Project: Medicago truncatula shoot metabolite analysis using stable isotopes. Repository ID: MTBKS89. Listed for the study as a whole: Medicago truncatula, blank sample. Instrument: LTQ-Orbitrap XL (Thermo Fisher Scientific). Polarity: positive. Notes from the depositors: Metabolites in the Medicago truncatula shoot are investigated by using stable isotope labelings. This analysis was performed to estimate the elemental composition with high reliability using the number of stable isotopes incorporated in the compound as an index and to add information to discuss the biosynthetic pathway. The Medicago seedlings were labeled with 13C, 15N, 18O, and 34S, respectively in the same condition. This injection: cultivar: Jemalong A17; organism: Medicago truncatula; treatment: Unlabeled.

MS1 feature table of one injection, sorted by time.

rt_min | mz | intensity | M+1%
24.23 | 315.135 | 1.3e5 | -
24.23 | 844.279 | 1.3e5 | -
24.27 | 291.091 | 2.0e5 | -
24.30 | 581.189 | 7.4e5 | 27
24.30 | 336.156 | 7.3e5 | 19
24.30 | 185.539 | 6.2e5 | 18
24.30 | 273.087 | 5.1e5 | 14
24.30 | 456.245 | 4.0e5 | 27
24.30 | 404.156 | 4.0e5 | 22
24.30 | 310.072 | 3.4e5 | -
24.30 | 598.216 | 2.9e5 | -
24.30 | 603.171 | 2.6e5 | 33
24.30 | 375.051 | 1.9e5 | -
24.30 | 245.092 | 1.8e5 | -
24.30 | 194.545 | 1.5e5 | -
24.30 | 507.080 | 1.4e5 | 48
24.30 | 193.526 | 1.3e5 | -
24.30 | 699.325 | 1.3e5 | -
24.30 | 619.136 | 1.3e5 | -
24.33 | 428.213 | 5.2e5 | 14
24.33 | 473.203 | 4.7e5 | 23
24.33 | 207.138 | 3.6e5 | 13
24.33 | 371.207 | 3.4e5 | 22
24.33 | 495.185 | 2.4e5 | -
24.33 | 518.261 | 1.9e5 | -
24.33 | 225.149 | 1.8e5 | -
24.33 | 448.219 | 1.5e5 | 25
24.33 | 416.265 | 1.2e5 | -
24.36 | 1270.609 | 1.2e5 | -
24.36 | 1253.582 | 1.2e5 | 64
24.40 | 961.226 | 5.2e5 | 43
24.40 | 512.204 | 1.5e5 | -
24.40 | 607.333 | 1.5e5 | -
24.40 | 477.140 | 1.5e5 | -
24.40 | 624.360 | 1.5e5 | -
24.40 | 172.133 | 1.3e5 | -
24.40 | 217.191 | 1.2e5 | -
24.40 | 289.107 | 1.2e5 | -
24.40 | 374.145 | 1.2e5 | -
24.44 | 608.292 | 5.7e5 | 32
24.44 | 609.257 | 2.8e5 | 33
24.44 | 931.216 | 2.1e5 | 50
24.44 | 376.085 | 1.3e5 | -
24.44 | 521.333 | 1.2e5 | -
24.44 | 613.248 | 1.2e5 | -
24.48 | 505.135 | 5.6e5 | 27
24.48 | 492.245 | 4.0e5 | 25
24.48 | 410.203 | 2.6e5 | 17
24.48 | 209.154 | 2.2e5 | -
24.48 | 398.203 | 1.6e5 | -
24.48 | 208.097 | 1.3e5 | -
24.51 | 723.288 | 4.0e5 | 35
24.51 | 319.103 | 3.7e5 | -
24.51 | 373.223 | 3.2e5 | 18
24.51 | 753.167 | 1.8e5 | -
24.51 | 446.203 | 1.5e5 | -
24.51 | 254.066 | 1.3e5 | -
24.51 | 520.276 | 1.2e5 | -
24.55 | 713.304 | 3.7e5 | 34
24.59 | 682.262 | 4.6e5 | 41
24.59 | 563.141 | 2.7e5 | 31
24.59 | 533.130 | 2.5e5 | 26
24.59 | 405.130 | 2.0e5 | 19
24.59 | 679.299 | 1.8e5 | 35
24.59 | 704.244 | 1.2e5 | 32
24.62 | 395.192 | 8.3e5 | 20
24.62 | 504.281 | 6.8e5 | 23
24.62 | 193.159 | 6.2e5 | 17
24.62 | 377.181 | 5.1e5 | 21
24.62 | 412.218 | 4.9e5 | 20
24.62 | 1135.555 | 4.3e5 | 50
24.62 | 417.174 | 2.9e5 | -
24.62 | 793.342 | 2.5e5 | 42
24.62 | 359.171 | 2.1e5 | 19
24.62 | 346.045 | 1.6e5 | -
24.62 | 440.250 | 1.5e5 | 18
24.62 | 934.466 | 1.5e5 | 59
24.62 | 584.198 | 1.4e5 | -
24.62 | 538.251 | 1.4e5 | 22
24.62 | 497.171 | 1.4e5 | 24
24.62 | 874.445 | 1.2e5 | -
24.65 | 1253.582 | 3.2e5 | 60
24.65 | 1270.609 | 3.2e5 | 64
24.65 | 416.192 | 2.6e5 | -
24.65 | 646.268 | 1.9e5 | 64
24.65 | 681.386 | 1.4e5 | -
24.65 | 698.412 | 1.4e5 | 41
24.65 | 973.466 | 1.4e5 | 59
24.65 | 519.333 | 1.3e5 | -
24.68 | 393.116 | 5.1e5 | 16
24.68 | 542.214 | 4.5e5 | 28
24.68 | 205.044 | 2.5e5 | 16
24.68 | 454.229 | 1.4e5 | -
24.71 | 377.135 | 6.9e5 | 17
24.71 | 783.178 | 6.4e5 | 39
24.71 | 335.161 | 5.4e5 | 18
24.71 | 799.173 | 5.2e5 | 39
24.71 | 748.325 | 4.1e5 | 29
24.71 | 380.219 | 2.8e5 | -
24.71 | 535.146 | 2.5e5 | 23
24.71 | 454.211 | 2.1e5 | -
24.71 | 734.255 | 2.0e5 | -
24.74 | 712.272 | 8.0e5 | 40
24.74 | 1108.555 | 7.4e5 | 55
24.74 | 311.147 | 6.9e5 | 15
24.74 | 334.223 | 5.3e5 | 18
24.74 | 253.144 | 5.2e5 | 18
24.74 | 271.154 | 3.5e5 | -
24.74 | 724.340 | 3.1e5 | 39
24.74 | 565.743 | 1.3e5 | -
24.74 | 184.573 | 1.2e5 | -
24.78 | 1091.529 | 4.8e5 | 53
24.78 | 441.174 | 3.7e5 | -
24.78 | 505.135 | 2.9e5 | 30
24.78 | 464.250 | 2.0e5 | 23
24.78 | 401.181 | 1.6e5 | -
24.78 | 457.156 | 1.5e5 | -
24.78 | 679.262 | 1.4e5 | 33
24.78 | 229.073 | 1.2e5 | -
24.82 | 793.315 | 8.4e5 | 75
24.82 | 785.194 | 1.9e5 | 40
24.82 | 1416.638 | 1.4e5 | 40
24.82 | 592.203 | 1.3e5 | -
24.82 | 352.233 | 1.2e5 | 23
24.86 | 665.283 | 7.8e5 | 37
24.86 | 1121.539 | 3.6e5 | 55
24.86 | 452.213 | 3.6e5 | -
24.86 | 417.176 | 3.2e5 | 15
24.86 | 1138.566 | 3.1e5 | -
24.86 | 481.265 | 2.3e5 | 23
24.86 | 1353.634 | 2.2e5 | 64
24.86 | 435.187 | 1.7e5 | -
24.86 | 1121.576 | 1.6e5 | 61
24.86 | 415.161 | 1.6e5 | -
24.86 | 843.439 | 1.3e5 | 49
24.86 | 973.465 | 1.2e5 | -
24.90 | 647.272 | 8.0e5 | 38
24.90 | 562.193 | 6.9e5 | 30
24.90 | 705.278 | 2.8e5 | 36
24.90 | 723.288 | 2.7e5 | 39
24.90 | 490.229 | 2.6e5 | 22
24.90 | 473.202 | 2.4e5 | 28
24.90 | 438.234 | 1.5e5 | 21
24.90 | 769.162 | 1.2e5 | -
24.93 | 377.181 | 2.7e5 | -
24.93 | 607.333 | 1.2e5 | -
24.97 | 735.256 | 3.7e5 | 34
24.97 | 519.333 | 2.5e5 | 34
24.97 | 603.214 | 1.8e5 | -
24.97 | 929.476 | 1.6e5 | 50
24.97 | 533.130 | 1.6e5 | -
24.97 | 1430.682 | 1.4e5 | 76
24.97 | 153.959 | 1.4e5 | -
25.01 | 867.299 | 3.2e5 | 39
25.01 | 1061.518 | 3.0e5 | 45
25.01 | 1407.606 | 2.4e5 | 81
25.01 | 1386.126 | 2.3e5 | 52
25.01 | 571.277 | 2.2e5 | 32
25.01 | 720.275 | 1.7e5 | 58
25.01 | 303.100 | 1.7e5 | -
25.05 | 409.208 | 7.1e5 | 19
25.05 | 426.234 | 5.5e5 | 17
25.05 | 548.201 | 3.0e5 | -
25.05 | 431.189 | 2.8e5 | 16
25.05 | 454.265 | 2.1e5 | -
25.05 | 353.145 | 2.1e5 | -
25.05 | 335.134 | 1.9e5 | -
25.05 | 249.061 | 1.7e5 | -
25.08 | 388.161 | 1.9e5 | -
25.08 | 311.128 | 1.8e5 | -
25.08 | 402.177 | 1.7e5 | -
25.08 | 629.185 | 1.6e5 | -
25.08 | 459.223 | 1.4e5 | 26
25.08 | 323.128 | 1.3e5 | -
25.08 | 1432.661 | 1.3e5 | 67
25.11 | 624.230 | 8.1e5 | 34
25.11 | 341.139 | 5.0e5 | 22
25.11 | 606.277 | 2.7e5 | -
25.11 | 727.295 | 2.4e5 | 65
25.11 | 1415.635 | 2.1e5 | -
25.15 | 177.149 | 5.6e5 | -
25.15 | 226.078 | 3.1e5 | -
25.15 | 434.203 | 3.1e5 | 20
25.15 | 415.182 | 2.6e5 | -
25.15 | 399.166 | 1.4e5 | -
25.15 | 611.232 | 1.2e5 | -
25.15 | 697.309 | 1.2e5 | 34
25.15 | 589.250 | 1.2e5 | -
25.15 | 339.202 | 1.2e5 | -
25.18 | 665.283 | 1.8e5 | -
25.18 | 725.304 | 1.6e5 | 39
25.21 | 743.315 | 6.3e5 | 35
25.21 | 175.148 | 4.0e5 | 14
25.21 | 368.192 | 4.0e5 | 21
25.21 | 481.205 | 3.0e5 | 25
25.21 | 915.364 | 1.6e5 | -
25.21 | 504.281 | 1.5e5 | -
25.21 | 734.254 | 1.5e5 | -
25.21 | 516.208 | 1.4e5 | -
25.21 | 319.103 | 1.3e5 | -
